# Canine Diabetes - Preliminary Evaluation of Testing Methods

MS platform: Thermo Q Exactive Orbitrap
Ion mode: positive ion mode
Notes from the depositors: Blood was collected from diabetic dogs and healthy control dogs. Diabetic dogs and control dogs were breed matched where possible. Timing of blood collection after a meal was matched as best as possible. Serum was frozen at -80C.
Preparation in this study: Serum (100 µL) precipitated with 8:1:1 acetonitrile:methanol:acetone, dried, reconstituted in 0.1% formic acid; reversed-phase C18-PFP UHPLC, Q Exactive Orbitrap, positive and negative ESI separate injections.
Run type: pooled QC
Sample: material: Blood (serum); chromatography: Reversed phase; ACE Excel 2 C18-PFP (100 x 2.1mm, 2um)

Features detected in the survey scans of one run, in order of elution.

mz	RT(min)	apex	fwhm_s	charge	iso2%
375.010	1.76	7.5e5	3	-	-
390.982	1.76	5.1e5	3	1	-
382.029	1.76	4.2e5	4	1	-
189.087	1.76	4.1e5	4	-	-
504.052	1.76	3.9e5	3	1	-
83.060	1.76	1.4e6	5	1	-
191.017	1.76	5.5e5	3	-	-
268.960	1.76	4.9e5	5	-	-
208.063	1.76	3.4e5	3	-	-
281.073	1.76	3.2e5	3	-	-
208.522	1.76	2.5e5	4	-	-
168.027	1.77	3.6e5	4	-	-
543.038	1.77	3.2e5	3	1	-
123.026	1.77	4.0e5	6	-	-
131.047	1.77	3.6e5	3	-	-
132.054	1.78	6.2e5	3	-	-
229.974	1.78	5.5e5	5	-	-
142.025	1.78	4.0e5	4	-	-
100.023	1.78	4.0e5	5	-	-
294.014	1.78	3.8e5	5	-	-
356.036	1.78	2.4e5	3	-	-
232.012	1.78	4.8e5	4	-	-
178.541	1.78	3.6e5	4	-	-
120.536	1.78	3.5e5	6	-	-
146.041	1.78	2.3e5	6	-	-
111.531	1.79	3.6e5	6	-	-
134.534	1.79	1.5e6	6	-	-
109.028	1.80	4.0e5	6	-	-
226.079	1.80	2.4e5	3	-	-
114.055	1.85	7.1e5	5	1	-
115.028	1.85	2.3e5	17	-	-
154.047	1.85	5.0e5	6	-	-
215.016	1.86	5.5e5	4	1	-
157.021	1.86	2.9e5	4	-	-
193.034	1.86	2.3e5	4	-	-
210.060	1.86	1.1e6	4	1	-
145.513	1.86	9.3e5	4	-	-
129.018	1.86	9.2e5	4	1	-
175.023	1.86	3.6e5	4	1	-
102.034	1.86	9.7e5	21	-	-
147.029	1.86	5.4e5	4	1	-
147.076	1.87	3.8e5	3	1	-
96.044	1.90	2.6e5	9	-	-
175.107	1.92	1.3e6	3	1	-
139.050	1.92	1.2e6	3	1	-
188.128	1.92	6.2e5	4	1	-
83.060	1.95	1.0e6	5	1	-
183.051	1.95	3.7e5	3	1	-
199.046	1.95	3.0e5	4	-	-
138.043	1.95	1.2e6	3	-	-
273.084	1.95	1.1e6	3	1	-
109.076	1.95	9.4e5	3	-	-
126.524	1.96	5.4e5	3	-	-
220.998	1.96	4.2e5	3	-	-
177.063	1.96	3.6e5	3	-	-
117.518	1.96	3.3e5	3	-	-
175.001	1.96	7.4e5	5	-	-
157.086	1.96	2.5e5	61	-	-
152.070	1.97	6.6e5	3	1	-
117.055	2.04	7.1e5	5	1	-
189.007	2.08	1.9e6	4	1	-
204.979	2.08	1.7e6	4	1	4
122.036	2.08	1.1e6	4	-	-
207.017	2.08	5.6e5	4	-	-
144.541	2.08	5.5e5	3	-	-
149.018	2.08	5.2e5	3	-	-
101.523	2.08	3.8e5	3	-	-
247.048	2.08	3.7e5	3	-	-
188.091	2.08	2.7e5	4	1	-
105.055	2.08	1.5e6	3	1	-
110.528	2.08	6.9e5	3	-	-
176.051	2.08	5.7e5	2	2	-
293.054	2.08	3.3e5	3	1	-
127.036	2.08	1.4e6	3	1	-
124.028	2.08	7.1e5	3	-	-
97.991	2.08	2.4e5	5	-	-
160.096	2.15	1.9e6	3	1	-
139.963	2.15	3.7e5	140	-	-
142.086	2.15	2.7e5	4	-	-
131.071	2.15	2.3e5	12	-	-
70.013	2.17	1.0e6	23	-	-
83.060	2.17	1.0e6	8	-	-
169.033	2.17	9.3e5	3	-	-
216.054	2.17	7.2e5	3	-	-
219.133	2.17	4.0e5	3	-	-
176.066	2.17	3.3e5	3	-	-
232.026	2.17	2.4e5	4	-	-
133.099	2.17	1.6e6	4	-	-
115.050	2.18	2.8e5	5	-	-
263.196	2.18	2.8e5	3	-	-
87.100	2.18	1.9e6	4	-	-
134.105	2.18	1.7e6	4	1	-
154.047	2.18	1.5e6	4	-	-
90.055	2.18	6.4e5	5	-	-
168.063	2.20	4.4e5	5	-	-
114.066	2.21	2.6e5	33	-	-
108.513	2.24	9.5e5	3	-	-
129.026	2.24	5.0e5	3	-	-
120.020	2.25	1.1e6	3	-	-
119.034	2.25	4.0e5	3	-	-
117.518	2.25	1.1e6	3	-	-
174.991	2.25	4.2e5	3	-	-
202.986	2.25	3.0e5	3	-	-
141.015	2.25	2.9e5	3	-	-
213.979	2.25	2.3e5	3	-	-
105.037	2.25	2.7e5	4	-	-
140.023	2.27	6.6e5	3	-	-
101.523	2.29	9.1e5	4	-	-
176.051	2.29	7.3e5	2	2	-
145.031	2.29	3.5e5	3	-	-
87.044	2.29	1.1e6	4	1	-
204.979	2.29	8.6e5	4	1	4
105.055	2.29	8.3e5	3	1	-
124.028	2.29	3.6e5	3	-	-
162.058	2.29	3.5e5	3	1	-
149.018	2.29	3.5e5	3	-	-
122.538	2.29	3.1e5	4	-	-
133.535	2.29	2.5e5	3	-	-
142.038	2.29	2.5e5	3	-	-
184.028	2.29	2.4e5	4	-	-
167.029	2.29	2.3e5	4	-	-
113.031	2.29	1.6e6	4	-	-
144.541	2.29	1.4e6	3	-	-
207.017	2.29	8.9e5	4	-	-
144.605	2.31	8.0e5	4	-	-
86.060	2.35	3.1e5	9	-	-
83.022	2.36	2.7e5	14	-	-
203.138	2.42	1.4e6	3	1	-
96.159	2.44	6.9e5	2	-	-
106.992	2.44	2.6e5	17	-	-
70.013	2.45	1.1e6	18	-	-
83.060	2.45	9.5e5	10	-	-
263.196	2.46	5.9e5	3	-	-
216.054	2.46	9.8e5	5	-	-
81.521	2.46	8.6e5	13	-	-
176.066	2.46	4.6e5	5	-	-
75.031	2.46	3.9e5	5	-	-
232.026	2.46	3.2e5	5	-	-
347.148	2.46	3.1e5	4	-	-
160.103	2.46	2.8e5	4	-	-
432.238	2.47	3.3e5	3	-	-
140.068	2.47	1.3e6	15	-	-
91.113	2.47	1.2e6	5	-	-
155.086	2.48	6.3e5	4	-	-
137.118	2.48	5.8e5	5	-	-
70.013	2.49	1.0e6	1	-	-
166.072	2.50	8.4e5	5	-	-
188.054	2.50	5.0e5	4	-	-
132.260	2.50	4.8e5	2	-	-
132.060	2.52	1.2e6	2	-	-
131.941	2.52	4.0e5	5	-	-
81.521	2.53	7.2e5	47	-	-
70.013	2.53	8.6e5	61	-	-
173.078	2.56	4.5e5	9	1	-
132.144	2.56	3.1e5	2	-	-
130.086	2.59	1.2e6	4	1	-
157.097	2.59	1.5e6	4	1	-
111.092	2.59	2.6e5	4	1	-
294.154	2.65	2.5e5	5	1	-
205.064	2.68	1.1e6	5	-	-
88.076	2.71	2.4e5	224	-	-
267.058	2.76	7.6e5	4	1	-
183.042	2.76	3.5e5	4	2	-
329.028	2.76	2.4e5	4	1	-
171.534	2.76	1.3e6	4	1	2
169.060	2.81	3.0e5	5	1	-
139.050	2.83	1.2e6	4	1	-
121.040	2.83	2.5e5	4	-	-
92.522	2.89	2.4e5	51	-	-
116.107	2.91	4.0e5	7	-	-
294.154	2.93	4.1e5	5	1	-
129.066	2.95	1.2e6	4	1	-
188.128	2.97	2.8e5	6	1	-
91.027	3.00	5.6e5	65	-	-
162.058	3.06	7.6e5	5	-	-
153.040	3.07	3.3e5	4	-	-
156.065	3.10	2.6e5	5	-	-
169.035	3.13	8.4e5	4	1	-
199.046	3.14	3.0e5	4	1	-
131.070	3.14	2.5e5	15	-	-
113.060	3.16	6.5e5	19	1	-
153.052	3.16	4.8e5	7	1	-
145.031	3.28	2.8e5	4	-	-
166.986	3.28	2.7e5	60	-	-
162.058	3.28	5.7e5	4	-	-
162.007	3.30	2.5e5	64	-	-
118.942	3.31	1.3e6	107	-	-
106.992	3.31	2.4e5	65	-	-
189.104	3.32	2.7e5	4	-	-
172.133	3.33	2.8e5	7	-	-
83.060	3.33	9.5e5	7	1	-
119.049	3.33	7.4e5	4	-	-
171.075	3.33	5.8e5	4	-	-
210.083	3.33	3.9e5	3	-	-
123.044	3.33	1.9e6	5	-	-
147.044	3.33	7.7e5	5	1	-
266.033	3.33	7.4e5	5	1	-
363.154	3.33	5.7e5	3	1	-
220.036	3.33	5.2e5	4	1	-
142.095	3.34	3.4e5	4	-	-
